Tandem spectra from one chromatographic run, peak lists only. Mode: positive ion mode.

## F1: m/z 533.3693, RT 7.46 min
M/Z | Relative intensity
357.139 | 51
533.368 | 999

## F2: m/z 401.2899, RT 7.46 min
M/Z | Relative intensity
296.295 | 999
297.299 | 351
298.301 | 52
401.287 | 332

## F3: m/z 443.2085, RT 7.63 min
M/Z | Relative intensity
142.937 | 290
370.195 | 62
370.692 | 46
401.164 | 74
419.178 | 73
437.191 | 87
443.204 | 999

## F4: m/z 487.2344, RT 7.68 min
M/Z | Relative intensity
142.939 | 97
365.144 | 140
367.144 | 48
367.280 | 81
383.153 | 202
384.159 | 83
401.166 | 253
402.168 | 47
407.276 | 58
419.177 | 367
420.181 | 94
437.186 | 207
438.189 | 65
442.200 | 51
487.233 | 999

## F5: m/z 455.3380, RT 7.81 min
M/Z | Relative intensity
136.921 | 294
154.930 | 122
172.938 | 89
333.138 | 114
351.150 | 153
369.160 | 290
455.333 | 999

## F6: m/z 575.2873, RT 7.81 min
M/Z | Relative intensity
455.334 | 58
495.324 | 49
575.284 | 999

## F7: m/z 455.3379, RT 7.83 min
M/Z | Relative intensity
136.921 | 149
154.931 | 39
333.144 | 43
351.149 | 49
369.162 | 45
387.172 | 32
455.333 | 999

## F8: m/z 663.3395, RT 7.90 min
M/Z | Relative intensity
543.389 | 85
661.389 | 37
663.338 | 999

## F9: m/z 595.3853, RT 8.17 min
M/Z | Relative intensity
509.278 | 47
595.380 | 999

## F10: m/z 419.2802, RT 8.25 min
M/Z | Relative intensity
171.064 | 40
293.139 | 104
419.277 | 999

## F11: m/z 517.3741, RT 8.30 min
M/Z | Relative intensity
517.369 | 999

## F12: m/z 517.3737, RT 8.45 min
M/Z | Relative intensity
385.181 | 36
517.370 | 999

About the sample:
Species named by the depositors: Homo sapiens
MS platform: maXis
Run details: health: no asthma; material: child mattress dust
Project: Mattress Dust
